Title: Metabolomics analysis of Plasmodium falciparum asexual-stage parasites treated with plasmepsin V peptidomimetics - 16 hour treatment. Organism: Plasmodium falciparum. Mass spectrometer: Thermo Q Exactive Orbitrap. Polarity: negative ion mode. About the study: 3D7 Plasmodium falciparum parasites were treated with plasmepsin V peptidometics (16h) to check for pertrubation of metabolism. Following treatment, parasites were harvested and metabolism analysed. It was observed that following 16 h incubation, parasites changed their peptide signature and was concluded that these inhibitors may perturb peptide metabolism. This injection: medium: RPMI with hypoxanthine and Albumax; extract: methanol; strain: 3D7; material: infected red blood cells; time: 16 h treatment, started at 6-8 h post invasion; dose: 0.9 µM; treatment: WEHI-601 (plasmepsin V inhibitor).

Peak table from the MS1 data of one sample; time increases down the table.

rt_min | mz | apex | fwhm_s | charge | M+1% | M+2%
4.31 | 604.325 | 1.3e5 | 14 | - | - | -
4.31 | 666.325 | 1.2e5 | 13 | - | - | -
4.31 | 188.922 | 1.1e5 | 7 | - | - | -
4.31 | 330.120 | 1.0e5 | 6 | - | - | -
4.31 | 478.199 | 9.7e4 | 9 | - | - | -
4.31 | 482.255 | 4.7e4 | 23 | - | - | -
4.31 | 834.595 | 4.5e4 | 12 | - | - | -
4.31 | 950.537 | 4.5e4 | 6 | - | - | -
4.32 | 327.136 | 1.2e5 | 17 | - | - | -
4.32 | 628.324 | 7.2e4 | 13 | - | - | -
4.32 | 729.567 | 4.7e4 | 10 | - | - | -
4.34 | 668.340 | 2.6e5 | 19 | - | - | -
4.34 | 238.596 | 1.4e5 | 6 | - | - | -
4.34 | 572.342 | 1.2e5 | 13 | - | - | -
4.34 | 165.041 | 1.2e5 | 9 | - | - | -
4.34 | 222.077 | 9.6e4 | 13 | - | - | -
4.34 | 863.567 | 9.1e4 | 14 | - | - | -
4.34 | 613.393 | 9.0e4 | 12 | - | - | -
4.36 | 789.548 | 1.8e5 | 14 | - | - | -
4.36 | 341.115 | 1.2e5 | 9 | - | - | -
4.36 | 459.250 | 1.1e5 | 11 | - | - | -
4.36 | 102.990 | 9.5e4 | 8 | - | - | -
4.36 | 684.273 | 7.9e4 | 10 | - | - | -
4.36 | 664.307 | 6.7e4 | 9 | - | - | -
4.36 | 477.282 | 5.5e4 | 10 | - | - | -
4.37 | 570.339 | 2.3e5 | 17 | - | - | -
4.37 | 464.315 | 1.6e5 | 13 | - | - | -
4.37 | 437.267 | 1.6e5 | 19 | - | - | -
4.37 | 502.291 | 1.1e5 | 10 | - | - | -
4.37 | 568.364 | 8.3e4 | 10 | - | - | -
4.37 | 485.264 | 7.2e4 | 8 | - | - | -
4.39 | 558.332 | 1.8e5 | 17 | - | - | -
4.39 | 448.307 | 1.3e5 | 7 | - | - | -
4.39 | 584.260 | 1.2e5 | 6 | - | - | -
4.39 | 435.251 | 1.0e5 | 13 | - | - | -
4.39 | 780.589 | 8.7e4 | 20 | - | - | -
4.39 | 570.380 | 7.4e4 | 18 | - | - | -
4.40 | 476.278 | 2.2e5 | 14 | - | - | -
4.40 | 480.309 | 1.7e5 | 18 | 1 | 23 | -
4.40 | 501.282 | 1.4e5 | 14 | - | - | -
4.40 | 474.262 | 1.2e5 | 11 | - | - | -
4.40 | 398.328 | 1.0e5 | 8 | - | - | -
4.40 | 669.344 | 9.7e4 | 11 | - | - | -
4.42 | 242.176 | 2.3e5 | 7 | - | - | -
4.42 | 578.309 | 2.0e5 | 15 | - | - | -
4.42 | 581.330 | 1.2e5 | 11 | - | - | -
4.42 | 457.234 | 9.9e4 | 7 | - | - | -
4.42 | 952.554 | 6.7e4 | 6 | - | - | -
4.43 | 277.018 | 2.3e5 | 11 | - | - | -
4.43 | 540.330 | 2.2e5 | 17 | 1 | 19 | -
4.43 | 436.284 | 1.7e5 | 13 | - | - | -
4.43 | 298.114 | 1.5e5 | 8 | 2 | 24 | -
4.43 | 662.291 | 1.5e5 | 17 | - | - | -
4.43 | 571.343 | 9.4e4 | 13 | - | - | -
4.43 | 348.388 | 7.9e4 | 23 | - | - | -
4.43 | 475.267 | 7.9e4 | 6 | - | - | -
4.43 | 451.303 | 6.2e4 | 17 | - | - | -
4.43 | 701.522 | 4.8e4 | 11 | - | - | -
4.45 | 94.981 | 2.3e5 | 19 | - | - | -
4.45 | 544.310 | 1.5e5 | 16 | - | - | -
4.45 | 431.218 | 1.3e5 | 11 | - | - | -
4.45 | 682.594 | 7.8e4 | 4 | - | - | -
4.45 | 156.111 | 7.6e4 | 3 | - | - | -
4.46 | 526.318 | 1.9e5 | 12 | 1 | 45 | -
4.46 | 409.236 | 1.9e5 | 17 | - | - | -
4.46 | 542.309 | 1.0e5 | 12 | - | - | -
4.46 | 498.261 | 1.0e5 | 13 | - | - | -
4.46 | 188.907 | 8.2e4 | 13 | - | - | -
4.48 | 192.067 | 2.3e5 | 20 | - | - | -
4.48 | 558.245 | 8.5e4 | 12 | - | - | -
4.49 | 397.076 | 1.2e5 | 7 | - | - | -
4.49 | 353.112 | 1.1e5 | 4 | - | - | -
4.49 | 554.310 | 7.9e4 | 13 | - | - | -
4.51 | 357.084 | 2.2e5 | 7 | - | - | -
4.51 | 271.167 | 8.4e4 | 7 | - | - | -
4.51 | 266.067 | 7.0e4 | 4 | - | - | -
4.52 | 187.007 | 2.0e5 | 37 | - | - | -
4.52 | 299.104 | 1.2e5 | 8 | - | - | -
4.52 | 848.664 | 7.8e4 | 10 | - | - | -
4.52 | 206.960 | 7.1e4 | 23 | - | - | -
4.52 | 184.977 | 7.0e4 | 32 | - | - | -
4.52 | 90.953 | 5.9e4 | 11 | - | - | -
4.52 | 848.516 | 4.7e4 | 6 | - | - | -
4.54 | 1010.521 | 7.3e4 | 8 | - | - | -
4.54 | 512.299 | 6.7e4 | 7 | - | - | -
4.54 | 167.108 | 6.5e4 | 13 | - | - | -
4.56 | 542.346 | 1.5e5 | 16 | - | - | -
4.56 | 268.606 | 1.2e5 | 8 | - | - | -
4.57 | 141.092 | 1.8e5 | 22 | - | - | -
4.57 | 381.203 | 1.7e5 | 30 | - | - | -
4.57 | 260.590 | 1.7e5 | 6 | 2 | 24 | -
4.57 | 224.057 | 1.5e5 | 13 | - | - | -
4.57 | 262.606 | 8.4e4 | 9 | - | - | -
4.57 | 226.072 | 7.5e4 | 9 | - | - | -
4.59 | 526.219 | 1.3e5 | 7 | - | - | -
4.59 | 213.113 | 1.1e5 | 7 | - | - | -
4.59 | 215.129 | 6.9e4 | 15 | - | - | -
4.59 | 291.160 | 6.4e4 | 5 | - | - | -
4.59 | 153.092 | 6.1e4 | 5 | - | - | -
4.59 | 666.416 | 5.4e4 | 6 | - | - | -
4.60 | 120.046 | 2.3e5 | 6 | - | - | -
4.60 | 667.424 | 2.2e5 | 10 | 1 | 42 | -
4.60 | 127.077 | 1.5e5 | 9 | - | - | -
4.60 | 246.593 | 1.0e5 | 6 | - | - | -
4.62 | 145.087 | 1.8e5 | 6 | - | - | -
4.62 | 201.113 | 1.5e5 | 9 | - | - | -
4.62 | 210.041 | 9.6e4 | 6 | - | - | -
4.63 | 241.145 | 2.8e5 | 5 | - | - | -
4.63 | 196.062 | 2.3e5 | 7 | - | - | -
4.63 | 154.087 | 2.0e5 | 5 | - | - | -
4.63 | 194.082 | 1.4e5 | 6 | - | - | -
4.63 | 271.109 | 1.2e5 | 13 | - | - | -
4.63 | 361.141 | 1.1e5 | 5 | - | - | -
4.63 | 169.087 | 7.1e4 | 8 | - | - | -
4.65 | 193.051 | 2.3e5 | 5 | - | - | -
4.65 | 373.141 | 2.0e5 | 5 | - | - | -
4.65 | 189.113 | 1.7e5 | 4 | - | - | -
4.65 | 557.294 | 1.7e5 | 5 | - | - | -
4.65 | 173.118 | 1.6e5 | 5 | - | - | -
4.65 | 129.056 | 1.5e5 | 6 | - | - | -
4.65 | 199.098 | 1.5e5 | 4 | - | - | -
4.65 | 254.591 | 1.4e5 | 6 | - | - | -
4.65 | 579.276 | 1.4e5 | 5 | - | - | -
4.65 | 183.103 | 1.3e5 | 4 | - | - | -
4.65 | 175.098 | 1.2e5 | 5 | - | - | -
4.65 | 159.066 | 1.2e5 | 6 | - | - | -
4.65 | 227.092 | 6.2e4 | 8 | - | - | -
4.65 | 345.110 | 5.7e4 | 10 | - | - | -
4.65 | 159.103 | 4.9e4 | 25 | - | - | -
4.65 | 639.343 | 4.8e4 | 7 | - | - | -
4.66 | 152.535 | 2.6e5 | 4 | - | - | -
4.66 | 419.147 | 2.5e5 | 4 | - | - | -
4.66 | 226.109 | 2.1e5 | 3 | - | - | -
4.66 | 272.113 | 2.0e5 | 6 | - | - | -
4.66 | 143.071 | 2.0e5 | 6 | - | - | -
4.66 | 173.082 | 1.9e5 | 4 | - | - | -
4.66 | 171.066 | 1.8e5 | 7 | - | - | -
4.66 | 227.129 | 1.8e5 | 4 | - | - | -
4.66 | 170.082 | 1.7e5 | 7 | - | - | -
4.66 | 185.082 | 1.5e5 | 4 | - | - | -
4.66 | 217.108 | 1.3e5 | 4 | - | - | -
4.66 | 219.088 | 1.1e5 | 6 | - | - | -
4.66 | 215.092 | 1.0e5 | 5 | - | - | -
4.66 | 184.061 | 4.9e4 | 4 | - | - | -
4.68 | 224.166 | 2.0e5 | 13 | - | - | -
4.68 | 157.051 | 1.2e5 | 6 | - | - | -
4.68 | 203.093 | 1.1e5 | 5 | - | - | -
4.68 | 172.098 | 1.1e5 | 4 | - | - | -
4.68 | 188.963 | 1.0e5 | 13 | - | - | -
4.68 | 100.997 | 7.8e4 | 13 | - | - | -
4.69 | 714.510 | 2.1e5 | 18 | - | - | -
4.69 | 100.974 | 9.1e4 | 6 | - | - | -
4.71 | 188.967 | 1.2e5 | 8 | - | - | -
4.71 | 261.137 | 1.1e5 | 7 | - | - | -
4.71 | 122.958 | 9.7e4 | 4 | - | - | -
4.71 | 188.905 | 7.5e4 | 10 | - | - | -
4.73 | 848.669 | 7.6e4 | 17 | - | - | -
4.73 | 187.061 | 7.6e4 | 11 | - | - | -
4.73 | 170.997 | 6.4e4 | 4 | - | - | -
4.74 | 402.872 | 1.7e5 | 173 | - | - | -
4.74 | 715.514 | 1.1e5 | 7 | - | - | -
4.74 | 789.553 | 8.7e4 | 4 | - | - | -
4.74 | 741.524 | 7.8e4 | 5 | - | - | -
4.76 | 143.035 | 1.0e5 | 17 | - | - | -
4.76 | 674.798 | 8.1e4 | 5 | - | - | -
4.76 | 273.925 | 8.0e4 | 28 | - | - | -
4.77 | 695.512 | 1.3e5 | 9 | 1 | 55 | -
4.77 | 96.970 | 7.2e4 | 7 | - | - | -
4.80 | 169.098 | 2.3e5 | 58 | - | - | -
4.80 | 124.972 | 1.4e5 | 67 | - | - | -
4.80 | 188.972 | 1.4e5 | 15 | - | - | -
4.80 | 228.894 | 1.2e5 | 5 | - | - | -
4.80 | 128.036 | 6.8e4 | 4 | - | - | -
4.82 | 122.952 | 1.3e5 | 7 | - | - | -
4.82 | 100.974 | 1.2e5 | 5 | - | - | -
4.82 | 694.808 | 9.2e4 | 13 | - | - | -
4.82 | 786.532 | 7.0e4 | 10 | - | - | -
4.82 | 122.960 | 7.0e4 | 7 | - | - | -
4.83 | 122.950 | 1.2e5 | 12 | - | - | -
4.83 | 179.059 | 9.0e4 | 11 | - | - | -
4.83 | 732.093 | 6.7e4 | 10 | - | - | -
4.83 | 206.913 | 6.7e4 | 16 | - | - | -
4.85 | 348.889 | 1.5e5 | 12 | - | - | -
4.85 | 100.997 | 1.2e5 | 9 | - | - | -
4.85 | 674.647 | 6.8e4 | 6 | - | - | -
4.85 | 719.766 | 6.3e4 | 5 | - | - | -
4.87 | 188.922 | 1.8e5 | 127 | - | - | -
4.87 | 359.125 | 1.6e5 | 16 | - | - | -
4.87 | 100.978 | 9.0e4 | 7 | - | - | -
4.88 | 845.647 | 5.5e4 | 5 | - | - | -
4.90 | 931.697 | 6.6e4 | 9 | - | - | -
4.90 | 469.341 | 5.9e4 | 14 | - | - | -
4.90 | 886.728 | 5.5e4 | 4 | - | - | -
4.91 | 741.528 | 8.3e4 | 7 | - | - | -
4.91 | 719.264 | 7.3e4 | 13 | - | - | -
4.93 | 122.983 | 1.6e5 | 4 | - | - | -
4.93 | 228.969 | 1.5e5 | 13 | - | - | -
4.93 | 122.958 | 1.0e5 | 17 | - | - | -
4.93 | 122.956 | 1.0e5 | 10 | - | - | -
4.93 | 228.901 | 9.4e4 | 13 | - | - | -
4.93 | 100.973 | 8.4e4 | 5 | - | - | -
4.93 | 377.136 | 6.8e4 | 7 | - | - | -
4.94 | 696.778 | 1.1e5 | 28 | - | - | -
4.94 | 250.037 | 9.2e4 | 40 | - | - | -
4.94 | 652.791 | 7.5e4 | 6 | - | - | -
4.96 | 228.913 | 1.0e5 | 12 | - | - | -
4.98 | 94.981 | 2.3e5 | 59 | - | - | -
4.99 | 314.919 | 1.0e5 | 66 | - | - | -
5.02 | 188.957 | 1.9e5 | 124 | - | - | -
5.02 | 186.972 | 1.3e5 | 74 | - | - | -
5.04 | 526.829 | 1.8e5 | 18 | - | - | -
5.04 | 206.047 | 1.5e5 | 35 | - | - | -
5.04 | 294.938 | 7.0e4 | 47 | - | - | -
5.04 | 864.724 | 6.7e4 | 6 | - | - | -
5.05 | 295.406 | 1.4e5 | 7 | - | - | -
5.05 | 125.900 | 1.3e5 | 19 | - | - | -
5.05 | 524.869 | 8.1e4 | 7 | - | - | -
5.05 | 116.935 | 6.5e4 | 7 | - | - | -
5.07 | 101.989 | 1.5e5 | 87 | - | - | -
5.07 | 228.975 | 9.9e4 | 10 | - | - | -
5.07 | 141.982 | 8.0e4 | 20 | - | - | -
5.09 | 537.833 | 1.2e5 | 9 | - | - | -
5.09 | 580.314 | 6.3e4 | 9 | - | - | -
5.09 | 618.584 | 6.2e4 | 13 | - | - | -
5.09 | 548.827 | 5.9e4 | 8 | - | - | -
5.10 | 353.049 | 1.7e5 | 42 | - | - | -
5.10 | 188.954 | 1.4e5 | 41 | - | - | -
5.10 | 188.911 | 1.4e5 | 6 | - | - | -
5.10 | 228.894 | 1.1e5 | 6 | - | - | -
5.10 | 188.973 | 1.1e5 | 10 | - | - | -
5.10 | 442.864 | 9.0e4 | 20 | - | - | -
5.10 | 495.841 | 7.8e4 | 7 | - | - | -
5.10 | 204.913 | 5.4e4 | 6 | - | - | -
5.12 | 122.958 | 1.1e5 | 7 | - | - | -
5.12 | 188.962 | 9.7e4 | 25 | - | - | -
5.12 | 904.554 | 8.6e4 | 16 | - | - | -
5.12 | 105.936 | 6.7e4 | 13 | - | - | -
5.12 | 325.904 | 6.2e4 | 11 | - | - | -
5.12 | 334.918 | 5.3e4 | 12 | - | - | -
5.13 | 123.971 | 2.2e5 | 89 | - | - | -
5.13 | 100.978 | 8.5e4 | 11 | - | - | -
5.13 | 736.797 | 8.0e4 | 7 | - | - | -
5.15 | 377.983 | 6.1e4 | 22 | - | - | -
5.15 | 420.877 | 5.9e4 | 7 | - | - | -
5.16 | 700.530 | 9.6e4 | 11 | - | - | -
5.16 | 269.928 | 6.0e4 | 13 | - | - | -
5.18 | 206.984 | 6.7e4 | 5 | - | - | -
5.20 | 185.971 | 2.1e5 | 96 | - | - | -
5.20 | 122.950 | 1.0e5 | 7 | - | - | -
5.20 | 100.997 | 9.4e4 | 7 | - | - | -
5.20 | 100.973 | 8.5e4 | 7 | - | - | -
5.20 | 485.854 | 8.1e4 | 30 | - | - | -
5.20 | 184.998 | 5.8e4 | 10 | - | - | -
5.21 | 290.030 | 6.2e4 | 18 | - | - | -
5.23 | 674.798 | 1.0e5 | 5 | - | - | -
5.23 | 707.773 | 7.0e4 | 8 | - | - | -
5.24 | 228.908 | 1.3e5 | 34 | - | - | -
5.24 | 508.837 | 8.1e4 | 8 | - | - | -
5.24 | 760.755 | 7.5e4 | 8 | - | - | -
5.24 | 614.801 | 7.0e4 | 6 | - | - | -
5.26 | 208.954 | 1.9e5 | 75 | - | - | -
5.26 | 122.958 | 1.3e5 | 8 | - | - | -
5.26 | 168.962 | 9.5e4 | 41 | - | - | -
5.26 | 119.050 | 7.1e4 | 5 | - | - | -
5.26 | 100.002 | 6.6e4 | 9 | - | - | -
5.26 | 227.202 | 6.5e4 | 7 | - | - | -
5.28 | 296.908 | 1.8e5 | 102 | - | - | -
5.28 | 188.911 | 1.3e5 | 6 | - | - | -
5.28 | 228.894 | 9.8e4 | 6 | - | - | -
5.28 | 813.736 | 6.1e4 | 5 | - | - | -
5.28 | 100.999 | 5.1e4 | 8 | - | - | -
5.29 | 336.898 | 2.4e5 | 176 | - | - | -
5.29 | 123.902 | 1.7e5 | 55 | - | - | -
5.29 | 860.047 | 1.1e5 | 5 | - | - | -
5.29 | 164.964 | 6.4e4 | 9 | - | - | -
5.31 | 716.790 | 9.0e4 | 8 | - | - | -
5.31 | 705.800 | 7.1e4 | 8 | - | - | -
5.31 | 339.200 | 5.8e4 | 15 | - | - | -
5.32 | 780.761 | 1.3e5 | 8 | - | - | -
5.32 | 122.977 | 9.6e4 | 4 | - | - | -
5.34 | 686.280 | 6.4e4 | 14 | - | - | -
5.36 | 294.869 | 7.5e4 | 9 | - | - | -
5.36 | 730.786 | 5.4e4 | 7 | - | - | -
5.37 | 772.248 | 8.8e4 | 9 | - | - | -
5.37 | 560.317 | 8.2e4 | 6 | - | - | -
5.37 | 100.978 | 7.8e4 | 10 | - | - | -
5.37 | 833.518 | 5.9e4 | 6 | - | - | -
5.39 | 145.979 | 1.4e5 | 96 | - | - | -
5.39 | 122.959 | 9.8e4 | 5 | - | - | -
5.40 | 754.085 | 1.1e5 | 11 | - | - | -
5.40 | 96.970 | 6.3e4 | 17 | - | - | -
5.40 | 872.664 | 4.7e4 | 6 | - | - | -
5.42 | 102.990 | 1.2e5 | 45 | - | - | -
5.42 | 873.382 | 7.6e4 | 14 | - | - | -
5.42 | 747.791 | 6.4e4 | 6 | - | - | -
5.42 | 469.339 | 5.5e4 | 10 | - | - | -
5.45 | 739.261 | 6.3e4 | 18 | - | - | -
5.47 | 167.961 | 1.6e5 | 82 | - | - | -
5.47 | 116.934 | 1.1e5 | 53 | - | - | -
5.47 | 728.561 | 1.1e5 | 21 | - | - | -
5.47 | 312.011 | 1.1e5 | 7 | - | - | -
5.47 | 736.800 | 7.7e4 | 13 | - | - | -
5.47 | 652.791 | 6.6e4 | 7 | - | - | -
5.48 | 188.911 | 1.3e5 | 7 | - | - | -
5.48 | 188.954 | 1.2e5 | 83 | - | - | -
5.48 | 537.833 | 1.1e5 | 18 | - | - | -
5.48 | 188.962 | 7.4e4 | 6 | - | - | -
5.48 | 100.993 | 7.1e4 | 16 | - | - | -
5.48 | 813.736 | 6.5e4 | 12 | - | - | -
5.48 | 800.772 | 5.4e4 | 12 | - | - | -
5.50 | 122.977 | 1.0e5 | 14 | - | - | -
5.50 | 866.720 | 8.8e4 | 15 | - | - | -
5.50 | 723.515 | 7.8e4 | 9 | - | - | -
5.50 | 170.997 | 6.9e4 | 7 | - | - | -
5.50 | 122.955 | 6.6e4 | 15 | - | - | -
5.52 | 779.581 | 9.1e4 | 8 | - | - | -
5.52 | 886.729 | 7.5e4 | 24 | - | - | -
5.55 | 188.967 | 1.7e5 | 6 | - | - | -
5.55 | 228.969 | 1.2e5 | 5 | - | - | -
5.55 | 122.951 | 1.1e5 | 11 | - | - | -
5.55 | 100.996 | 9.5e4 | 7 | - | - | -
5.55 | 791.595 | 7.2e4 | 15 | - | - | -
5.55 | 294.958 | 6.6e4 | 5 | - | - | -
5.55 | 206.982 | 5.9e4 | 5 | - | - | -
5.56 | 188.907 | 1.6e5 | 10 | - | - | -
5.56 | 188.917 | 7.1e4 | 15 | - | - | -
5.56 | 749.540 | 6.8e4 | 10 | - | - | -
5.58 | 769.775 | 7.3e4 | 5 | - | - | -
5.58 | 845.645 | 6.3e4 | 29 | - | - | -
5.58 | 377.983 | 5.6e4 | 17 | - | - | -
5.61 | 833.746 | 9.8e4 | 15 | - | - | -
5.61 | 780.761 | 8.3e4 | 7 | - | - | -
5.61 | 716.792 | 7.1e4 | 10 | - | - | -
5.61 | 666.781 | 6.1e4 | 15 | - | - | -
5.61 | 144.954 | 4.7e4 | 19 | - | - | -
5.63 | 273.925 | 8.0e4 | 19 | - | - | -
5.63 | 354.053 | 5.4e4 | 8 | - | - | -
5.64 | 739.263 | 7.7e4 | 11 | - | - | -
5.66 | 188.971 | 2.1e5 | 3 | - | - | -
5.66 | 122.983 | 1.5e5 | 12 | - | - | -
5.66 | 100.997 | 1.3e5 | 7 | - | - | -
5.66 | 1003.672 | 7.8e4 | 11 | - | - | -
5.66 | 140.997 | 6.1e4 | 11 | - | - | -
5.66 | 166.981 | 4.7e4 | 19 | - | - | -
5.67 | 141.982 | 7.7e4 | 11 | - | - | -
5.67 | 729.564 | 6.4e4 | 11 | - | - | -
5.67 | 661.452 | 6.3e4 | 8 | - | - | -
5.67 | 379.890 | 6.0e4 | 7 | - | - | -
5.67 | 695.464 | 5.0e4 | 14 | - | - | -
5.69 | 957.656 | 1.0e5 | 71 | - | - | -
5.69 | 648.120 | 5.3e4 | 15 | - | - | -
5.71 | 452.333 | 6.2e4 | 10 | - | - | -
5.71 | 727.780 | 5.4e4 | 9 | - | - | -
5.72 | 228.890 | 7.0e4 | 5 | - | - | -
5.72 | 325.904 | 5.7e4 | 12 | - | - | -
5.72 | 715.513 | 5.4e4 | 5 | - | - | -
5.74 | 116.929 | 2.4e5 | 173 | - | - | -
5.74 | 666.281 | 9.7e4 | 9 | - | - | -
5.74 | 580.315 | 8.5e4 | 5 | - | - | -
5.74 | 758.778 | 7.8e4 | 15 | - | - | -
5.74 | 739.762 | 6.8e4 | 5 | - | - | -
5.75 | 295.406 | 1.3e5 | 11 | - | - | -
5.75 | 188.963 | 8.6e4 | 13 | - | - | -
5.75 | 700.531 | 8.5e4 | 7 | - | - | -
5.75 | 842.558 | 7.4e4 | 7 | - | - | -
5.75 | 206.930 | 5.7e4 | 4 | - | - | -
5.77 | 188.967 | 1.6e5 | 13 | - | - | -
5.77 | 122.983 | 1.1e5 | 13 | - | - | -
5.77 | 142.982 | 7.0e4 | 9 | - | - | -
5.77 | 1142.621 | 7.0e4 | 9 | - | - | -
5.77 | 792.246 | 6.6e4 | 27 | - | - | -
5.77 | 548.826 | 6.3e4 | 5 | - | - | -
5.77 | 686.781 | 6.0e4 | 3 | - | - | -
5.79 | 849.606 | 6.6e4 | 13 | - | - | -
5.80 | 599.833 | 4.9e4 | 16 | - | - | -
5.82 | 144.045 | 6.5e4 | 6 | - | - | -
5.82 | 765.576 | 5.7e4 | 23 | - | - | -
5.82 | 842.764 | 5.3e4 | 16 | - | - | -
5.83 | 728.560 | 1.1e5 | 21 | - | - | -
5.83 | 643.799 | 1.1e5 | 18 | - | - | -
5.83 | 228.901 | 7.8e4 | 8 | - | - | -
5.83 | 740.524 | 7.2e4 | 17 | - | - | -
5.83 | 235.170 | 5.0e4 | 6 | - | - | -
5.85 | 749.764 | 1.0e5 | 14 | - | - | -
5.85 | 701.526 | 6.0e4 | 10 | - | - | -
5.87 | 694.808 | 7.3e4 | 11 | - | - | -
5.87 | 972.683 | 5.4e4 | 8 | - | - | -
5.87 | 164.964 | 5.1e4 | 7 | - | - | -
5.88 | 122.977 | 8.6e4 | 10 | - | - | -
5.88 | 100.993 | 6.6e4 | 17 | - | - | -
5.90 | 100.996 | 6.1e4 | 10 | - | - | -
5.90 | 845.229 | 5.9e4 | 13 | - | - | -
5.91 | 747.789 | 8.9e4 | 10 | - | - | -
5.91 | 719.765 | 8.7e4 | 39 | - | - | -
5.91 | 282.940 | 6.1e4 | 16 | - | - | -
5.93 | 663.807 | 1.0e5 | 43 | - | - | -
5.95 | 724.773 | 6.4e4 | 11 | - | - | -
5.95 | 960.675 | 5.5e4 | 8 | 1 | 59 | -
5.95 | 130.087 | 5.1e4 | 13 | - | - | -
5.98 | 908.709 | 2.8e5 | 153 | - | - | -
